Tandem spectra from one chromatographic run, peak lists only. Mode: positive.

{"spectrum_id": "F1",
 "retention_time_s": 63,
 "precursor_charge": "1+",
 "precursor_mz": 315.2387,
 "mz": [54.0829, 57.0705, 74.0970, 224.7590, 225.1238, 253.7917, 303.0454],
 "int": [5, 11, 100, 11, 5, 4, 5]}

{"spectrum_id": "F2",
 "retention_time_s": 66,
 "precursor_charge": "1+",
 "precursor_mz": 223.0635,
 "mz": [73.0474, 91.0576, 92.9478, 133.9964, 180.0805, 195.0914, 207.0323, 207.1035, 209.0101, 223.0629],
 "int": [13, 39, 13, 12, 100, 99, 20, 20, 21, 54]}

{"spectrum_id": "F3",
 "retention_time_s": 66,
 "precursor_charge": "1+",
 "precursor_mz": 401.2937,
 "mz": [74.0970, 183.1620, 224.7760, 283.0240],
 "int": [100, 16, 15, 6]}

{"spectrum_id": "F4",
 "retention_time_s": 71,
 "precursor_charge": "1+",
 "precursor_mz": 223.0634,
 "mz": [88.9502, 91.0577, 180.0804, 195.0924, 196.1113, 207.1043, 209.0095, 223.0634],
 "int": [19, 79, 78, 100, 27, 33, 30, 96]}

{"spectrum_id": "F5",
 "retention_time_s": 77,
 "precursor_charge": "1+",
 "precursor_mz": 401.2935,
 "mz": [57.0484, 74.0970, 104.8653, 137.8926, 183.1616, 311.3029],
 "int": [5, 100, 5, 4, 15, 5]}

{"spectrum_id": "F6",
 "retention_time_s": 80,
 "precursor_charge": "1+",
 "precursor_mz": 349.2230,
 "mz": [57.0704, 74.0970, 156.8188, 165.9649, 224.7693, 259.1077],
 "int": [14, 100, 6, 5, 13, 7]}

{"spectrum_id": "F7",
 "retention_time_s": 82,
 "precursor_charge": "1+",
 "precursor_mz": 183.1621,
 "mz": [57.0705, 72.9373, 74.0970, 95.0858, 98.9848, 102.9484, 105.0339, 113.9636, 114.9482, 116.9663, 117.9659, 131.9742, 132.9587, 140.9812, 155.1172, 155.9745, 159.9697, 165.1028, 166.0333, 169.1165, 177.9560],
 "int": [9, 4, 100, 3, 3, 7, 3, 14, 4, 5, 6, 7, 9, 7, 5, 21, 3, 3, 3, 2, 8]}

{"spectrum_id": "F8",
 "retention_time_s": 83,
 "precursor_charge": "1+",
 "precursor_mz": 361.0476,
 "mz": [50.0596, 209.0012, 224.7774, 227.0119, 305.0599, 333.0525],
 "int": [4, 17, 12, 7, 6, 100]}

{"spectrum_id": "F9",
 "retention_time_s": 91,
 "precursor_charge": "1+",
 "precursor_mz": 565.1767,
 "mz": [70.0655, 224.7984, 230.8470, 235.0165, 263.2732, 295.0771, 313.3288, 323.0544, 341.0612, 359.0715, 369.0531, 394.8062, 519.1698, 537.1833],
 "int": [4, 11, 5, 7, 6, 5, 5, 6, 33, 100, 15, 5, 20, 23]}

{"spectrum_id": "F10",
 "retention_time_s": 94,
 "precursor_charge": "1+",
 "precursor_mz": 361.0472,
 "mz": [70.0654, 209.0011, 220.8010, 224.9953, 227.0107, 240.9913, 305.0580, 315.0432, 317.0583, 321.6684, 333.0528],
 "int": [2, 16, 11, 3, 7, 3, 2, 5, 3, 2, 100]}

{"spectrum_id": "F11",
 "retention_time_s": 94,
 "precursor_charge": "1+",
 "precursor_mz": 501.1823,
 "mz": [53.0578, 68.0349, 70.0657, 106.9504, 137.0705, 169.9130, 179.1172, 224.0018, 224.7892, 293.0605, 295.0753, 323.0709, 387.8045, 473.1870],
 "int": [5, 5, 9, 5, 8, 6, 18, 8, 12, 7, 16, 59, 6, 100]}

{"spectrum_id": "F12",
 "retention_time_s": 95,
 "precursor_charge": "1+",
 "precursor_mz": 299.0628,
 "mz": [56.9654, 84.9601, 91.0576, 95.0525, 102.9705, 113.9307, 140.0908, 224.7755, 224.7990, 271.0966, 276.1216, 283.0302, 285.0247, 289.1070, 299.0603],
 "int": [5, 40, 7, 5, 6, 5, 6, 12, 11, 11, 12, 17, 10, 6, 100]}

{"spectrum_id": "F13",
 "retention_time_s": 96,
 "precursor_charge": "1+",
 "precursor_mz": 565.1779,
 "mz": [78.0757, 218.9961, 221.8346, 221.8605, 239.2557, 341.0613, 359.0706, 369.0547, 537.1837],
 "int": [6, 6, 11, 24, 6, 20, 100, 26, 28]}

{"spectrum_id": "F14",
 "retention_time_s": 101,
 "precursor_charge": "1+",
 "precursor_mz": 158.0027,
 "mz": [72.0813, 78.9976, 95.0496, 97.0079, 106.9921, 113.0601, 125.0025, 130.0651, 148.0180],
 "int": [6, 9, 2, 36, 23, 5, 100, 5, 4]}

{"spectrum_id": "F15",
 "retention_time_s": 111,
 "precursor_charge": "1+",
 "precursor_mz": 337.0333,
 "mz": [65.9186, 116.9661, 149.8654, 163.0867, 168.0134, 181.0973, 220.1127, 235.0190, 261.0344, 279.0445, 289.0300, 293.0597, 307.0413, 309.0383, 337.0328],
 "int": [5, 6, 5, 7, 10, 9, 33, 7, 8, 29, 10, 8, 5, 100, 26]}

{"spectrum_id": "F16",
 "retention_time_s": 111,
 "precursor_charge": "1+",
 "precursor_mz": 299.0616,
 "mz": [53.9092, 73.0472, 87.0031, 152.1059, 168.8871, 188.0480, 241.0763, 259.0964, 269.0693, 283.0302, 285.0264, 287.0813, 299.0616],
 "int": [5, 5, 6, 5, 5, 7, 12, 7, 9, 15, 8, 22, 100]}

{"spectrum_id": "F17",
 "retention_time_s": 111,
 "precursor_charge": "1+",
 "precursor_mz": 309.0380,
 "mz": [52.0262, 80.9483, 82.0495, 163.0865, 168.0134, 202.9958, 235.0191, 243.0245, 261.0322, 279.0456, 309.0380],
 "int": [4, 13, 4, 10, 13, 5, 16, 7, 10, 40, 100]}

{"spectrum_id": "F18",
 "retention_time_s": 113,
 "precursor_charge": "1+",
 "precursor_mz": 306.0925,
 "mz": [66.9338, 83.8797, 187.1966, 219.0907, 222.0494, 247.0867, 260.1173, 263.0515, 265.0660, 273.0897, 283.0768, 288.1126],
 "int": [3, 4, 4, 6, 15, 4, 8, 4, 5, 4, 19, 100]}

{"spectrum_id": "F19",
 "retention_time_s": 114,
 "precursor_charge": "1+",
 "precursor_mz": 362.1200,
 "mz": [59.9820, 78.9404, 111.8718, 116.0260, 181.0969, 217.7708, 217.7971, 255.0651, 285.0577, 294.3672, 303.0677, 303.3351, 331.7250],
 "int": [5, 5, 5, 5, 100, 13, 58, 18, 26, 5, 41, 9, 5]}

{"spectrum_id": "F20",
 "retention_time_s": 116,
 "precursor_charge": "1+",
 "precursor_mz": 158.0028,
 "mz": [72.0813, 78.9975, 97.0079, 106.9921, 113.0601, 125.0025, 130.0649, 148.0184],
 "int": [4, 10, 35, 23, 4, 100, 4, 3]}

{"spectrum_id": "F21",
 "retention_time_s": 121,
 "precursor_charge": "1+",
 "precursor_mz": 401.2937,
 "mz": [72.0294, 74.0970, 115.1208, 183.1626],
 "int": [5, 100, 5, 8]}

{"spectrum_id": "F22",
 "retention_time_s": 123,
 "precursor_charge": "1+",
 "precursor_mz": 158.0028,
 "mz": [72.0815, 78.9976, 97.0079, 106.9921, 113.0600, 125.0025, 130.0651, 148.0183],
 "int": [4, 9, 33, 22, 4, 100, 5, 4]}

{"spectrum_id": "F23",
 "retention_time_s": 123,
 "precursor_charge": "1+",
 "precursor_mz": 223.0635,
 "mz": [55.9452, 91.0581, 109.1192, 125.1069, 195.0907, 195.1481, 223.0625],
 "int": [34, 51, 31, 42, 52, 43, 100]}

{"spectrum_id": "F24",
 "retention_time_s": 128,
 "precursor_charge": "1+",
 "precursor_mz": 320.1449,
 "mz": [70.0653, 72.9344, 77.0788, 193.1331, 250.9261, 251.1240, 269.1339, 279.1162, 287.1449, 297.1294, 303.3410, 315.1405],
 "int": [5, 5, 6, 25, 5, 9, 21, 12, 43, 100, 7, 59]}

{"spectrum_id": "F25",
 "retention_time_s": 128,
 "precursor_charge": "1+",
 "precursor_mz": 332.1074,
 "mz": [70.0657, 137.0707, 168.0133, 193.1323, 196.0083, 224.7795, 224.8006, 224.9237, 235.0188, 251.0132, 253.0292, 263.0856, 289.0649, 291.0804, 309.0921, 332.1078],
 "int": [8, 72, 21, 7, 7, 10, 7, 5, 30, 12, 100, 8, 6, 19, 84, 12]}

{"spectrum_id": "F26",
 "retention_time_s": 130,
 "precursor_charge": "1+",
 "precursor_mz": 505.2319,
 "mz": [84.9601, 102.9703, 108.9556, 224.7856, 224.8073, 267.1037, 285.1117, 295.0973, 303.1219, 313.1068, 313.1489, 331.1175, 336.1215, 407.2628],
 "int": [68, 9, 2, 4, 3, 5, 38, 10, 30, 100, 4, 42, 5, 2]}

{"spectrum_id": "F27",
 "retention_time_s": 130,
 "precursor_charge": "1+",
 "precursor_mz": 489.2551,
 "mz": [70.0655, 140.8855, 193.1343, 193.1515, 224.7960, 251.1232, 254.8421, 258.0611, 269.1326, 279.1189, 283.1190, 287.1460, 297.1292, 315.1395, 479.2676],
 "int": [6, 4, 19, 4, 9, 8, 4, 4, 12, 8, 4, 31, 100, 67, 11]}

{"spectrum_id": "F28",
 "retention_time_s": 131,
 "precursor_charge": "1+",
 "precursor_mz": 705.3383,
 "mz": [74.9313, 224.7695, 224.7917, 267.1026, 285.1115, 303.0768, 303.1217, 321.0884, 339.0995, 426.9658, 477.2385, 513.2118, 646.5165],
 "int": [9, 5, 12, 5, 55, 17, 61, 100, 13, 4, 26, 16, 5]}

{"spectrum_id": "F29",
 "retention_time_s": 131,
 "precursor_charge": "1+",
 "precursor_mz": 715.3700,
 "mz": [83.9765, 84.9601, 102.9699, 109.8882, 224.7832, 285.1119, 295.0977, 303.1232, 313.1062, 331.1170, 336.1234, 488.2481, 497.0158, 516.8115, 643.1763],
 "int": [3, 32, 5, 3, 8, 20, 8, 18, 100, 52, 4, 4, 3, 3, 3]}

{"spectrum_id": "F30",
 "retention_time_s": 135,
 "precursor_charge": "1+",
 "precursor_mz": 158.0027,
 "mz": [69.0705, 72.0814, 78.9975, 86.0969, 97.0079, 106.9922, 113.0597, 125.0026, 130.0651, 148.0183],
 "int": [2, 4, 9, 8, 35, 22, 5, 100, 2, 4]}

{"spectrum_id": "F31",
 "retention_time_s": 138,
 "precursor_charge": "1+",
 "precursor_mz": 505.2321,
 "mz": [84.9602, 102.9706, 120.1143, 285.1113, 295.0965, 303.1203, 313.1069, 331.1171],
 "int": [58, 11, 5, 38, 10, 25, 100, 38]}

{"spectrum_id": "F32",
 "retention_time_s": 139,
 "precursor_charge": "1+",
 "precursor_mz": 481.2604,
 "mz": [224.7966, 253.1112, 269.1065, 289.1346, 306.1764, 315.0981, 334.1723, 352.1817, 371.3807, 389.2498, 392.2259, 417.2426, 435.2541, 445.2414, 463.2472, 481.2597],
 "int": [6, 2, 2, 4, 2, 2, 3, 3, 2, 5, 3, 11, 8, 4, 16, 100]}

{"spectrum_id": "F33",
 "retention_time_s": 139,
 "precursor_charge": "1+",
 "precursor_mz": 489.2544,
 "mz": [94.0088, 193.1327, 224.7828, 224.8044, 251.1247, 269.1344, 287.1443, 297.1296, 315.1391, 441.5142, 479.2697],
 "int": [4, 22, 11, 6, 6, 11, 20, 100, 61, 5, 8]}

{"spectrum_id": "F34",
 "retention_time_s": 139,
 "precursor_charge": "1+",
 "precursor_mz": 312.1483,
 "mz": [70.0658, 115.8442, 158.0389, 160.0548, 167.0814, 187.0654, 193.1338, 224.7915, 229.0754, 229.1317, 243.1272, 253.1125, 269.1080, 271.1218, 282.0601, 286.0905, 287.1170, 289.1335, 303.3161, 312.1495],
 "int": [3, 2, 7, 16, 13, 5, 3, 6, 4, 2, 7, 9, 23, 12, 4, 7, 9, 100, 2, 17]}

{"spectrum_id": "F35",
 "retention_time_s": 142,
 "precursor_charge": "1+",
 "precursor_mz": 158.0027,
 "mz": [72.0814, 78.9975, 97.0080, 106.9922, 113.0600, 125.0026, 130.0648, 148.0182],
 "int": [3, 8, 40, 23, 5, 100, 2, 3]}

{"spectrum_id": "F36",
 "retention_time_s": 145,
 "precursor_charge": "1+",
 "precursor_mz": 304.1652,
 "mz": [57.0703, 74.0970, 186.0544, 224.7785, 224.8016],
 "int": [10, 100, 8, 13, 7]}

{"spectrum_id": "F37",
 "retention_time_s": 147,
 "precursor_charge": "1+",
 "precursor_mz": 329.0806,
 "mz": [84.9602, 218.2208, 283.0740, 301.0463, 301.0855, 301.1251, 303.3324, 319.0962, 324.1009, 329.0797],
 "int": [8, 13, 8, 3, 100, 2, 2, 47, 4, 10]}

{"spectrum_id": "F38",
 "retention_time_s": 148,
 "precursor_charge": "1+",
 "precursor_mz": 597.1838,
 "mz": [55.0663, 144.8989, 148.8471, 224.7928, 224.8168, 343.0760, 353.0599, 354.1535, 371.0714, 569.1857],
 "int": [5, 5, 5, 14, 6, 100, 7, 5, 29, 9]}

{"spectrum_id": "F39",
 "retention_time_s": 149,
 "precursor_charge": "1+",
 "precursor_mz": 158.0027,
 "mz": [72.0813, 78.9975, 97.0079, 106.9922, 113.0598, 125.0025, 130.0651, 148.0184],
 "int": [4, 10, 35, 23, 4, 100, 32, 3]}

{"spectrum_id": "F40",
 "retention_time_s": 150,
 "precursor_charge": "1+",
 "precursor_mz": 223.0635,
 "mz": [73.9592, 77.0112, 91.0577, 101.0979, 220.1355, 220.1621, 223.0648],
 "int": [19, 21, 29, 21, 45, 100, 50]}

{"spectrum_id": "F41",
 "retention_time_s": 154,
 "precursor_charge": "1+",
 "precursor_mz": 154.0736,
 "mz": [57.0216, 70.0657, 91.0543, 98.0478, 112.0271, 125.0710, 126.0789, 130.0679, 136.0754, 137.0708, 152.0633, 154.0736],
 "int": [2, 97, 2, 4, 11, 2, 8, 3, 2, 4, 3, 100]}

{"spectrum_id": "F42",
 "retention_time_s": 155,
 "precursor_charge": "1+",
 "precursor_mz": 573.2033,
 "mz": [224.7884, 283.0753, 301.0459, 301.0856, 301.1255, 319.0960, 324.1014, 329.0805, 347.0923],
 "int": [4, 9, 3, 100, 2, 57, 3, 35, 9]}

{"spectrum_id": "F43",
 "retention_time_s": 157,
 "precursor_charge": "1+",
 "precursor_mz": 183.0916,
 "mz": [56.9654, 70.0657, 74.0970, 91.0545, 109.0761, 113.9638, 117.0338, 124.0414, 127.1230, 129.0517, 131.9744, 137.0492, 138.0569, 142.0418, 146.0539, 151.0465, 155.1178, 155.9745, 159.0442, 160.0518, 169.0570, 183.0915],
 "int": [6, 4, 4, 3, 1, 2, 1, 1, 1, 10, 2, 2, 13, 1, 2, 4, 2, 1, 1, 46, 10, 100]}

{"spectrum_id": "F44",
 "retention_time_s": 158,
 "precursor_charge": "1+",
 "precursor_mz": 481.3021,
 "mz": [70.0657, 74.0970, 86.8802, 96.9778, 115.0865, 130.9413, 159.8458, 218.9352, 218.9623, 234.1131, 236.9102, 303.3233, 325.9807, 358.3193],
 "int": [100, 72, 6, 6, 27, 5, 6, 30, 21, 8, 6, 9, 6, 6]}

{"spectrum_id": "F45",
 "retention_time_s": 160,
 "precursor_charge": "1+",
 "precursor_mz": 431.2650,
 "mz": [57.0705, 62.0425, 74.0970, 250.7175, 303.3349, 312.1711, 358.1746, 399.1708],
 "int": [12, 4, 100, 4, 5, 10, 7, 9]}

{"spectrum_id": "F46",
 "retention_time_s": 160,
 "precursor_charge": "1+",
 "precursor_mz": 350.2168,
 "mz": [57.0704, 74.0970, 130.0651, 132.0552, 229.0969, 303.3087, 303.3448],
 "int": [9, 100, 40, 6, 33, 5, 6]}

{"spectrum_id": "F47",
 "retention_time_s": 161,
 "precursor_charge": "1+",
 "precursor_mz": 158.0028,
 "mz": [72.0813, 78.9975, 97.0079, 106.9922, 113.0601, 125.0026, 130.0649, 148.0184],
 "int": [5, 9, 33, 24, 4, 100, 2, 4]}

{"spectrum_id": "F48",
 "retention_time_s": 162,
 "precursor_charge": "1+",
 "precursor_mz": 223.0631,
 "mz": [53.0114, 91.0573, 221.2518, 223.0629],
 "int": [18, 28, 100, 30]}

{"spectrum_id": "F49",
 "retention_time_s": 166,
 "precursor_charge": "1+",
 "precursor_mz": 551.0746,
 "mz": [62.9822, 71.9831, 108.0092, 201.9908, 224.7944, 298.0226, 389.0884, 390.8757, 519.8526, 549.0814],
 "int": [5, 6, 5, 66, 16, 100, 8, 7, 6, 8]}

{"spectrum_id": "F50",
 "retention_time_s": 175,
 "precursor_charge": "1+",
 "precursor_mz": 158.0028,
 "mz": [72.0814, 78.9975, 97.0079, 106.9922, 113.0598, 125.0026, 148.0184],
 "int": [5, 9, 37, 24, 4, 100, 4]}

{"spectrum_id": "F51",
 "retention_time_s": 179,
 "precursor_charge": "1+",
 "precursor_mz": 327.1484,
 "mz": [57.0706, 74.0970, 98.9846, 123.8637, 133.9218, 224.0132, 254.0609],
 "int": [14, 100, 5, 4, 4, 13, 5]}

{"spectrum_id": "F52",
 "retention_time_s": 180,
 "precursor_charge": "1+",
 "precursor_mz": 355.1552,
 "mz": [58.0658, 73.0475, 83.0367, 91.0576, 123.9918, 165.0278, 220.8655, 224.1193, 284.1176, 285.0085, 312.1139, 355.1550],
 "int": [2, 6, 3, 14, 2, 3, 15, 3, 7, 6, 4, 100]}

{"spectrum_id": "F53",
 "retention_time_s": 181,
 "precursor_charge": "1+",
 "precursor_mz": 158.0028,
 "mz": [72.0813, 78.9975, 97.0079, 106.9922, 113.0598, 125.0025, 148.0184],
 "int": [4, 7, 33, 21, 4, 100, 5]}

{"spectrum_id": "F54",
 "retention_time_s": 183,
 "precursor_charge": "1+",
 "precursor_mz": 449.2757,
 "mz": [50.0025, 57.0706, 70.0657, 74.0970, 115.0867, 136.0756, 155.1493, 219.1629, 219.1887, 234.8145, 303.3292],
 "int": [2, 10, 45, 100, 10, 3, 2, 5, 13, 2, 3]}

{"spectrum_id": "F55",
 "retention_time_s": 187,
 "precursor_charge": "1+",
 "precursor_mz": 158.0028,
 "mz": [72.0814, 78.9975, 97.0079, 106.9922, 113.0600, 125.0025, 148.0180],
 "int": [5, 9, 36, 24, 4, 100, 4]}

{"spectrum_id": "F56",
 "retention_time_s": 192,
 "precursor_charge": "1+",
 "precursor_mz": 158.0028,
 "mz": [72.0812, 78.9975, 97.0079, 106.9921, 113.0598, 125.0025, 148.0186],
 "int": [4, 10, 37, 22, 4, 100, 4]}

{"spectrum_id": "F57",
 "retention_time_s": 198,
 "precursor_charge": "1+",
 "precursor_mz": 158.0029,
 "mz": [72.0813, 78.9975, 97.0079, 106.9922, 113.0599, 125.0025, 148.0183],
 "int": [5, 8, 35, 22, 5, 100, 3]}

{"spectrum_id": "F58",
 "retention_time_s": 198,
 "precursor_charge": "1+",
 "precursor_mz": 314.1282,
 "mz": [74.0965, 124.0945, 181.0764, 182.0838, 184.0755, 196.0217, 220.8064, 286.1911, 314.1267],
 "int": [6, 6, 11, 100, 7, 5, 35, 9, 60]}

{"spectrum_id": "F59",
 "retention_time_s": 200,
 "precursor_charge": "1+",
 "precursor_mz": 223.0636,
 "mz": [91.0575, 123.0803, 205.1051, 223.0625],
 "int": [31, 100, 32, 44]}

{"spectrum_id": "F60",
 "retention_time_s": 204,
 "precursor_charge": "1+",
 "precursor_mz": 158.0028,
 "mz": [72.0813, 78.9975, 97.0079, 106.9922, 113.0600, 125.0026, 148.0180],
 "int": [5, 8, 35, 24, 5, 100, 4]}

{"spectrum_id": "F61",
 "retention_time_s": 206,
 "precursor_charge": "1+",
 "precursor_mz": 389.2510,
 "mz": [130.0653, 202.7920, 218.9501, 242.0934, 389.2508],
 "int": [22, 5, 44, 5, 100]}

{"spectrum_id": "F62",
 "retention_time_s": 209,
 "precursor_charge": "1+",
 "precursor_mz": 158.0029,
 "mz": [72.0814, 78.9976, 97.0080, 106.9923, 113.0599, 125.0026, 148.0188],
 "int": [5, 9, 34, 25, 4, 100, 4]}

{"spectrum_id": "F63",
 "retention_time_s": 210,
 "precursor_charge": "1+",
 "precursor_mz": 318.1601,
 "mz": [86.8964, 106.9693, 121.0645, 139.0791, 154.0465, 198.1023, 210.1025, 211.1098, 214.0736, 224.7971, 300.1127, 318.1600],
 "int": [2, 2, 5, 2, 2, 5, 7, 6, 3, 4, 21, 100]}

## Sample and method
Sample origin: Bacillus subtilis
Instrument: Q Exactive HF
Preparation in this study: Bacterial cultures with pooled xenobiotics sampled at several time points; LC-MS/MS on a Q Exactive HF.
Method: Q Exactive HF
Time: time point 1
Title: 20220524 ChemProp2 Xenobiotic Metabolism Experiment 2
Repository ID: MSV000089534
